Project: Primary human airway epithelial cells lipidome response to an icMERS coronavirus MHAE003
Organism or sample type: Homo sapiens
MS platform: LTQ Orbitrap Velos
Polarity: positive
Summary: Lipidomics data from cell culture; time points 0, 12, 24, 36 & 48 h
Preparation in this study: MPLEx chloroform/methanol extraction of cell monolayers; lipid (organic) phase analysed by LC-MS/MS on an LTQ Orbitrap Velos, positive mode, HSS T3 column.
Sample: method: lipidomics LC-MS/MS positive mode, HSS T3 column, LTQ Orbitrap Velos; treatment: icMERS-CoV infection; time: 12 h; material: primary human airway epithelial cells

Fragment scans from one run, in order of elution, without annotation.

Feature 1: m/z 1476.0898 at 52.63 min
<mz>706.745 732.785 744.130 744.763 746.800 758.772 770.694 915.913 927.904 1109.730 1417.383</mz>
<I>6 100 6 92 14 13 5 6 6 8 6</I>

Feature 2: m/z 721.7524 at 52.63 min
<mz>184.073 185.077 186.078 198.088 245.155</mz>
<I>100 19 11 7 5</I>

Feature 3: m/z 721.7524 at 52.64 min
<mz>184.179 185.114 189.237 354.672 536.733 538.800 575.077 580.796 597.789 605.662 623.914 647.761 661.892 662.746 663.883 665.740 702.969 703.844</mz>
<I>89 22 9 8 7 28 4 13 8 4 5 24 12 100 6 28 7 48</I>

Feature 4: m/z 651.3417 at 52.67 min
<mz>296.124 322.183 594.620 595.639 632.995 634.394</mz>
<I>5 28 12 16 8 100</I>

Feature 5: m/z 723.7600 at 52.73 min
<mz>184.129 185.184 362.429 363.297 365.279 529.598 600.020 621.702 635.823 663.886 665.812 667.725 677.803 678.735 681.779 691.622 705.825 706.822</mz>
<I>100 15 52 32 9 7 8 12 8 8 12 44 12 41 8 8 95 40</I>

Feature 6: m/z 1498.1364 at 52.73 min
<mz>732.766 746.867 765.932 766.849 780.892 915.890 949.974 1131.488 1439.558</mz>
<I>63 10 5 100 10 8 4 5 5</I>

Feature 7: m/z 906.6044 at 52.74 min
<mz>355.277 429.269 583.662 594.648 603.828 613.802 616.714 627.858 629.774 640.607 651.702 732.756 793.861 863.237 874.869 888.166 889.075 890.180</mz>
<I>30 39 32 15 15 21 15 26 29 15 16 30 17 19 31 20 100 27</I>

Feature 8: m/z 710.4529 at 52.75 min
<mz>184.124 185.157 186.134 564.785 571.711 577.895 611.901 647.652 649.748 650.723 651.703 653.918 654.711 674.910 678.785 691.948 692.922 693.829</mz>
<I>100 45 32 11 8 10 7 28 14 17 18 19 23 9 9 33 37 17</I>

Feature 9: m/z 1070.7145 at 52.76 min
<mz>566.763 584.780 746.735 908.863 1053.073</mz>
<I>16 100 26 45 9</I>

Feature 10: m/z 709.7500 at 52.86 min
<mz>184.073 185.077 186.078 187.082</mz>
<I>100 35 29 4</I>

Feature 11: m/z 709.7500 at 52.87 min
<mz>184.106 185.086 186.103 357.425 577.741 633.886 635.839 649.845 651.835 653.586 664.773 677.720 691.128 691.859 692.801</mz>
<I>100 59 53 4 5 5 7 13 8 34 6 4 7 35 11</I>

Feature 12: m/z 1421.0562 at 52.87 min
<mz>689.905 690.766 704.769 732.753 746.746 915.897 1363.396</mz>
<I>4 100 12 74 13 8 6</I>

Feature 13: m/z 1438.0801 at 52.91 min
<mz>706.028 706.822 720.791 732.797 733.765 746.838 889.882 915.885 1379.382</mz>
<I>7 90 13 100 6 13 6 8 5</I>

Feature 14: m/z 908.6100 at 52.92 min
<mz>412.660 430.247 584.906 587.804 603.838 607.794 631.951 697.858 722.830 732.805 850.957 876.112 876.968 889.875 890.921 891.805 894.352 900.408</mz>
<I>16 14 90 24 42 13 16 13 100 15 14 13 17 14 83 14 14 20</I>

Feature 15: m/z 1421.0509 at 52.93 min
<mz>601.665 688.799 689.814 690.709 707.886 730.810 732.723 733.824 744.811 746.828 898.003 1344.353 1362.632</mz>
<I>6 42 26 7 4 4 100 57 5 5 4 4 9</I>

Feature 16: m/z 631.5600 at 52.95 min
<mz>131.122 147.133 161.189 175.198 177.217 189.168 190.233 229.246 309.294 310.384 328.404 343.424 345.415 346.419 556.781 557.708 575.763 613.811</mz>
<I>13 13 15 22 31 18 13 11 11 12 12 56 51 100 17 36 15 69</I>

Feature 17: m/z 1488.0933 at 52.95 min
<mz>706.879 732.749 733.770 746.792 747.752 755.842 756.788 757.763 770.800 771.811 782.850 915.939 939.854</mz>
<I>4 96 32 13 6 6 100 39 15 6 5 5 6</I>

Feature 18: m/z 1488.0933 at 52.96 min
<mz>706.813 732.820 746.823 754.891 755.835 756.794 757.524 770.915 782.834 915.936 939.940 1429.523</mz>
<I>5 93 15 11 15 100 7 13 7 5 5 5</I>

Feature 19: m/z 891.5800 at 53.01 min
<mz>309.385 550.710 583.667 585.298 607.650 624.538 629.914 631.040 631.814 649.938 732.818 759.860 760.939 806.028 848.007 860.019 869.545 873.908</mz>
<I>5 5 6 6 6 6 27 30 100 11 6 17 58 4 5 32 6 49</I>

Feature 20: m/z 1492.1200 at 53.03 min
<mz>732.786 733.767 734.756 746.777 747.774 758.806 759.785 760.768 772.809 773.828 915.860 916.918 942.859 1432.457</mz>
<I>85 89 18 11 12 82 100 21 12 15 4 6 6 9</I>

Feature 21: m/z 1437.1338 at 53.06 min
<mz>704.923 705.839 732.787 746.788 915.841</mz>
<I>4 61 100 7 96</I>

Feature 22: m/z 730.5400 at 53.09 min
<mz>184.103 669.833 670.734 671.693</mz>
<I>100 7 35 8</I>

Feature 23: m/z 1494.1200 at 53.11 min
<mz>732.815 733.816 734.819 735.829 736.868 746.860 747.835 748.844 749.840 758.844 759.844 760.845 761.827 762.886 773.864 774.856 775.875 1434.470</mz>
<I>38 80 87 39 7 7 13 14 7 36 88 100 58 7 13 14 8 11</I>

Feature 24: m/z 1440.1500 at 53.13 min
<mz>705.875 706.859 707.851 708.835 720.879 721.838 732.831 733.831 734.829 735.807 746.831 747.852 748.870 915.903 916.931 917.927 918.925 1380.374</mz>
<I>31 73 51 9 5 4 58 100 59 8 6 10 7 34 76 74 12 4</I>

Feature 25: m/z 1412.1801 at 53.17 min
<mz>705.821 706.802 707.788 720.934 888.917 889.909 890.878</mz>
<I>80 100 31 4 29 58 25</I>

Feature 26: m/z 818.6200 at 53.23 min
<mz>184.185 185.178 186.215 537.605 563.422 564.211 578.542 631.828 633.820 677.758 732.683 733.854 747.838 758.734 759.800 760.881 780.937 800.965</mz>
<I>72 14 16 9 9 12 10 30 78 28 42 100 9 28 56 84 10 67</I>

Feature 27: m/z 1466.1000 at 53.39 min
<mz>706.841 707.872 732.836 733.802 734.788 746.856 747.836 758.790 759.844 760.838 915.907 916.891 942.908 943.940 1406.438</mz>
<I>8 5 96 100 22 14 15 6 12 7 6 6 7 8 5</I>

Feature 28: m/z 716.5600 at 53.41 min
<mz>184.169 573.722 574.709 575.687</mz>
<I>100 10 60 67</I>

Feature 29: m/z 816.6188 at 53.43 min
<mz>184.083 629.805 630.714 631.855 718.919 757.947 758.801</mz>
<I>84 13 23 100 4 7 57</I>

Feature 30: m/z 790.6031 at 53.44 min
<mz>184.147 603.787 604.781 605.763 732.755</mz>
<I>7 14 19 100 26</I>
